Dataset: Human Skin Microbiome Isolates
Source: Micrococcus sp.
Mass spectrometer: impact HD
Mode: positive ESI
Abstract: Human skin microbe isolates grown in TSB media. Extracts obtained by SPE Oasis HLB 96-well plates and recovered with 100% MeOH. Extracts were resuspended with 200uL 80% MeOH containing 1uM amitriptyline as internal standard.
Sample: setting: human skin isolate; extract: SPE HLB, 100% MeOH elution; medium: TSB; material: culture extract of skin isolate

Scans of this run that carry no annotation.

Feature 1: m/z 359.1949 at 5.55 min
107.020 4
109.035 4
110.998 4
133.077 10
138.997 54
139.035 4
140.001 10
147.056 6
153.015 38
154.015 4
161.075 12
162.082 36
167.065 9
178.024 6
179.032 6
180.035 4
193.049 8
195.065 100
196.070 13
197.059 6
247.065 6
343.163 12

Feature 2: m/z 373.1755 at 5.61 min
105.042 6
133.076 13
138.997 37
140.000 5
149.073 12
153.014 35
153.051 6
161.075 17
162.082 31
163.039 6
163.085 5
167.031 12
177.068 11
178.077 9
179.085 14
181.047 7
193.051 9
195.065 100
196.070 15
197.063 7
209.048 5
373.174 35

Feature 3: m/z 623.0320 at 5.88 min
125.966 4
269.924 5
289.932 6
290.915 4
329.949 4
331.944 11
351.952 10
353.948 4
373.957 4
393.963 22
395.960 4
413.973 13
415.966 15
455.984 19
457.978 6
475.990 22
477.986 35
478.985 5
540.004 100
541.007 10
558.015 31
623.031 90

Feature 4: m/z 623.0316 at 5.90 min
125.965 5
287.936 4
289.931 10
290.914 5
329.948 5
331.945 14
333.939 5
351.952 9
353.949 5
373.957 5
393.964 24
395.957 4
413.971 15
415.967 15
455.984 19
457.980 8
475.990 22
477.986 41
540.004 100
541.005 9
558.016 33
623.033 93

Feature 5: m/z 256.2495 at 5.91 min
88.046 13
102.064 4
256.249 100

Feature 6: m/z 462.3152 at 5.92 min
225.027 3
350.186 14
352.206 4
462.314 100

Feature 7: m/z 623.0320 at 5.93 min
269.924 5
289.932 7
290.916 5
291.927 5
331.945 13
351.952 10
353.947 4
373.958 5
393.964 23
395.961 5
413.971 14
415.967 13
455.983 18
457.980 6
475.990 23
477.986 42
478.983 4
540.004 100
541.007 9
558.016 32
623.032 98

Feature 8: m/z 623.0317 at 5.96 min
289.932 7
291.928 4
331.943 12
351.951 8
353.946 5
373.957 4
393.963 20
413.970 12
415.966 10
455.983 18
457.981 6
475.989 22
477.986 37
478.982 4
540.004 100
541.006 7
558.014 31
623.032 96

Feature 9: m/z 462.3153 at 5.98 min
299.052 2
350.188 15
351.186 2
352.194 2
382.289 1
459.346 1
462.315 100

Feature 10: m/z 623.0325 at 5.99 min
289.932 6
290.917 5
331.943 11
351.953 7
353.945 5
373.956 5
393.965 20
413.971 14
415.967 12
455.983 17
457.978 5
475.990 18
477.985 36
540.004 94
541.007 11
558.016 33
623.032 100

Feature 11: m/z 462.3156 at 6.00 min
225.027 2
350.186 12
351.193 2
381.289 2
459.311 2
459.355 4
462.316 100

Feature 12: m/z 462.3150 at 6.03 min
299.056 3
350.186 15
351.181 2
381.285 2
462.315 100

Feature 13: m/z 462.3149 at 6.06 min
225.028 9
299.045 5
350.185 5
459.304 6
462.314 100

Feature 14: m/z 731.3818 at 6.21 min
194.984 4
195.064 1
211.062 2
341.259 1
511.196 1
520.298 6
521.303 2
522.302 1
537.300 1
538.297 1
561.449 1
658.318 1
675.317 4
676.325 2
677.323 1
714.377 7
715.382 4
716.381 2
731.382 100

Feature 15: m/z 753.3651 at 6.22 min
184.054 2
198.957 1
540.263 1
558.277 1
753.365 100

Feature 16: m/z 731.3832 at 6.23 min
194.984 4
195.062 1
211.062 2
299.099 1
363.243 1
504.268 1
520.296 7
521.305 2
521.452 1
522.294 1
537.300 1
537.489 1
561.444 3
644.010 1
675.320 4
676.320 2
677.319 1
678.320 1
714.380 8
715.377 2
716.379 1
731.382 100

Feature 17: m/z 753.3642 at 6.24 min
184.056 3
198.954 2
250.166 1
558.276 2
736.355 1
753.365 100

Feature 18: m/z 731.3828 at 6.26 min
184.057 1
194.983 13
211.056 2
317.105 1
341.262 2
363.249 2
520.300 8
521.300 3
537.294 1
561.452 6
567.256 2
644.012 2
675.318 5
676.333 2
714.381 8
715.383 4
729.472 2
731.381 100

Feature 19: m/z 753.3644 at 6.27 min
184.054 12
198.957 4
250.163 3
437.185 3
438.201 3
753.364 100

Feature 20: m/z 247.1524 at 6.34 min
120.055 14
124.061 100
125.064 9
148.063 30
154.053 14
165.092 11
172.091 4

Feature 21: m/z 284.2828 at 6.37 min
88.045 12
102.063 5
109.072 2
116.080 3
214.201 3
242.233 2
284.283 100

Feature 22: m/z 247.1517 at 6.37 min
83.026 5
98.032 9
107.033 7
120.055 11
124.061 100
125.062 6
148.063 46
154.052 10
165.090 11

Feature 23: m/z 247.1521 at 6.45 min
98.031 3
103.025 3
107.031 4
120.054 11
124.061 100
125.063 3
148.064 24
153.043 5
154.051 6
165.094 8

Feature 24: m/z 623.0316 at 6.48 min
125.966 4
287.935 5
289.932 7
290.916 5
291.927 5
331.944 13
351.951 9
353.948 5
373.956 5
393.964 26
395.959 5
413.970 14
415.966 13
455.984 22
457.980 8
475.989 22
477.985 41
478.988 4
540.004 100
541.004 11
558.015 32
623.031 97

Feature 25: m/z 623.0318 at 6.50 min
125.967 4
269.923 6
287.936 4
289.931 8
291.926 6
331.945 10
333.941 5
351.952 8
353.946 4
373.957 4
393.965 20
395.959 4
413.971 13
415.966 12
455.984 21
457.979 5
475.990 23
477.985 38
540.004 100
541.007 9
558.014 33
623.032 93

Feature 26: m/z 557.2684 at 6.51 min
268.970 3
355.068 3
557.268 100

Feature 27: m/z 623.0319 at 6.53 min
125.966 4
289.932 7
290.915 5
311.939 4
329.948 5
331.944 12
333.939 4
351.950 9
353.948 6
373.957 5
393.964 22
413.971 15
415.967 13
455.983 20
457.978 6
475.990 20
477.986 37
540.004 100
541.007 9
558.015 32
559.015 4
623.032 89

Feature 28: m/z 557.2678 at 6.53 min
283.250 6
356.062 6
557.267 100

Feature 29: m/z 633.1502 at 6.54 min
194.982 2
223.047 2
225.043 2
266.986 1
285.995 1
286.997 1
299.047 2
301.048 1
356.060 2
357.059 4
361.018 1
373.088 1
374.089 2
633.150 100

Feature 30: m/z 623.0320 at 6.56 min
125.966 5
289.931 8
290.915 4
291.927 5
329.948 4
331.943 12
333.943 4
351.950 9
352.936 4
353.947 5
393.964 21
413.971 15
415.965 13
455.983 20
457.979 5
475.988 22
477.986 36
540.005 100
541.008 9
558.015 33
623.032 91

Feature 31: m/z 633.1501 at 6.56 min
150.022 1
223.049 3
224.046 1
225.047 2
226.027 1
227.025 1
266.986 1
284.999 1
286.000 1
286.995 1
299.050 1
300.048 1
301.049 3
355.065 2
356.062 3
357.058 4
358.061 1
359.018 1
360.018 1
361.020 2
373.092 1
633.150 100

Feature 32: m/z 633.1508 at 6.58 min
73.013 1
167.034 1
194.982 1
223.048 3
224.048 1
225.032 2
227.025 1
268.980 1
281.039 1
284.993 2
285.998 2
286.994 1
299.052 3
300.049 2
301.050 3
355.062 2
356.064 2
357.060 5
358.063 1
361.018 1
373.090 1
633.149 100

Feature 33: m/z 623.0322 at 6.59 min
289.930 5
331.944 10
351.954 6
353.948 4
393.964 22
413.970 11
415.967 12
455.983 17
457.979 7
475.990 21
477.986 36
478.981 4
540.004 100
541.006 11
558.016 27
623.033 99

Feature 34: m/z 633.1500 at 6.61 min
194.985 2
223.046 4
224.048 2
225.030 4
268.985 1
281.042 1
282.036 1
283.043 1
284.991 1
285.998 1
286.993 2
287.992 1
299.051 2
300.056 1
301.048 3
355.064 4
356.062 3
357.061 7
358.060 2
361.013 3
362.024 1
633.149 100

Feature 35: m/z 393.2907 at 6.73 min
121.003 7
149.001 100
150.002 6
177.068 6
335.170 5
391.274 19
393.290 32

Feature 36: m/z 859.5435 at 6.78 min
194.983 3
283.003 2
495.430 2
689.439 2
856.223 3
857.194 4
859.544 100

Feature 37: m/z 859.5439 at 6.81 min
194.984 5
283.012 1
495.442 1
689.436 2
856.205 2
857.204 2
859.542 100

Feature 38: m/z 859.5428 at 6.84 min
194.987 4
283.003 2
689.440 3
857.190 5
859.544 100

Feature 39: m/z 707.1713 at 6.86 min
194.985 39
195.986 4
198.952 2
225.043 2
299.052 3
300.049 2
301.047 2
355.061 3
356.064 4
357.060 5
359.021 4
371.101 3
509.455 4
510.456 5
511.450 2
531.442 2
703.452 2
704.453 5
704.499 4
705.448 2
705.488 4
707.170 100

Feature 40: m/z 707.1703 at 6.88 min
176.971 1
194.984 20
198.959 1
223.047 2
224.049 2
225.044 3
226.031 1
284.997 1
285.997 1
299.054 2
300.052 2
301.048 3
355.063 4
356.061 1
357.057 6
359.021 2
361.016 3
509.451 2
510.454 2
703.463 1
704.460 2
707.170 100

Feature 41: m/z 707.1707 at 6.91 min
194.984 11
223.046 3
224.047 1
225.042 1
284.998 2
285.998 1
286.996 2
299.053 3
300.054 1
301.048 2
355.064 4
356.063 4
357.060 4
358.060 1
359.020 2
360.024 2
361.018 2
373.090 1
431.085 1
509.453 2
510.456 2
707.170 100

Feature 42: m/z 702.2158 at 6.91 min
73.013 7
149.021 6
167.035 6
194.984 100
223.047 28
224.048 6
225.026 13
266.985 8
281.039 9
284.997 23
299.052 34
300.050 10
341.011 6
355.062 79
356.061 26
357.061 14
359.020 34
360.021 9
371.094 18
373.080 6
429.081 16
509.454 15

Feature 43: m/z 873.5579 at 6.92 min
194.986 3
198.959 1
509.452 2
703.456 1
704.460 1
707.170 3
708.173 2
873.559 100

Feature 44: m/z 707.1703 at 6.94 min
167.033 1
194.984 14
223.048 2
224.046 1
225.031 1
285.995 1
286.997 2
299.050 2
300.047 2
301.047 2
355.061 4
356.062 3
357.060 5
358.058 2
359.021 2
360.023 1
361.018 3
373.095 1
509.451 1
510.463 2
704.463 2
707.171 100

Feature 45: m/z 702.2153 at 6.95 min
167.034 6
194.984 100
223.048 19
225.028 11
281.038 7
284.997 23
297.073 6
299.050 33
300.051 11
341.011 9
355.060 60
356.061 18
357.060 13
359.020 27
360.019 8
361.017 8
371.094 9
372.094 6
429.081 14
430.083 6
509.452 22
510.456 11

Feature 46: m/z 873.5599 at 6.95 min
194.985 2
646.458 1
703.444 1
708.179 1
725.447 1
726.454 1
873.558 100

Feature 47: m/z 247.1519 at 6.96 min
83.027 2
98.032 2
107.031 5
120.055 6
124.061 100
125.064 4
148.064 23
154.051 6
165.093 11

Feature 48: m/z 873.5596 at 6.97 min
194.983 3
356.243 1
510.457 1
703.453 1
725.426 1
873.560 100

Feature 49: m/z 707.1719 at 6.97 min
123.090 3
176.973 4
194.984 100
195.988 10
198.957 5
299.056 4
343.006 3
447.103 3
495.263 5
509.455 15
510.457 14
511.465 5
532.439 5
535.483 5
537.485 7
551.324 4
607.396 3
646.464 6
703.460 6
704.464 9
705.467 5
707.171 75

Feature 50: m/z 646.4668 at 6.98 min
120.939 2
184.867 2
194.981 5
453.388 2
507.440 2
523.479 2
524.478 2
534.339 13
535.348 4
545.445 1
644.017 1
646.467 100

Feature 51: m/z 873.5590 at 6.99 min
194.986 1
703.468 1
873.560 100

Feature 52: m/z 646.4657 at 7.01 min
194.983 11
284.812 2
523.470 3
534.336 4
535.337 3
643.426 2
644.013 3
646.466 100

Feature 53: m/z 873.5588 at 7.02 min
194.983 3
211.191 1
509.457 1
510.455 1
646.469 1
703.455 3
704.455 1
711.440 1
725.446 1
873.559 100

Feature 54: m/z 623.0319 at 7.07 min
125.966 4
269.924 5
287.937 5
289.932 7
291.928 4
331.945 12
351.952 10
353.949 4
393.964 22
413.971 13
415.966 13
455.982 18
457.978 6
475.990 22
477.985 38
540.005 94
541.007 9
558.015 34
623.032 100

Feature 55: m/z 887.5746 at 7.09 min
198.959 1
509.453 1
523.472 1
725.427 1
887.575 100

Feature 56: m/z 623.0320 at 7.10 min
287.936 4
289.932 5
290.916 4
291.926 5
329.949 4
331.944 12
333.941 4
351.951 9
353.946 4
373.958 4
393.964 24
395.959 4
413.971 13
415.965 12
455.982 20
457.980 6
475.990 23
477.985 37
540.003 100
541.006 11
558.016 29
623.031 88

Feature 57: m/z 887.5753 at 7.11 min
725.428 1
887.575 100

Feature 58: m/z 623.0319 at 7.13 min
125.967 4
269.924 5
287.936 5
289.931 8
290.916 5
291.927 5
329.948 4
331.944 11
351.951 10
373.954 4
393.964 23
413.971 16
415.967 15
455.984 19
457.978 7
475.989 21
477.985 36
478.986 4
540.005 100
541.005 10
558.015 32
623.031 91

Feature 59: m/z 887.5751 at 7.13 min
887.444 1
887.575 100

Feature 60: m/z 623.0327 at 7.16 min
269.923 5
287.936 5
289.931 8
291.926 4
331.945 12
351.950 7
353.947 4
373.958 6
393.964 21
395.957 5
413.971 15
415.966 13
455.983 20
457.978 7
475.990 24
477.986 40
540.004 100
541.008 10
558.015 30
559.018 4
623.031 93

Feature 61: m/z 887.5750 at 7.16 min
725.425 1
887.574 100

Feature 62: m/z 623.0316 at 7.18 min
274.921 4
287.935 6
289.931 5
290.916 5
311.937 6
329.947 4
331.944 14
333.939 5
351.951 9
353.947 7
373.955 4
393.964 24
413.971 16
415.967 14
455.983 21
457.980 5
475.991 24
477.985 42
540.004 100
541.007 10
558.015 32
623.031 99

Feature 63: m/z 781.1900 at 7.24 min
167.035 4
184.055 3
223.045 4
225.027 3
281.040 2
284.995 3
299.052 6
300.052 4
301.048 4
355.062 10
356.064 10
357.059 9
358.058 3
359.020 6
360.021 3
361.018 4
371.092 3
372.090 3
373.090 2
431.084 3
725.437 3
781.190 100
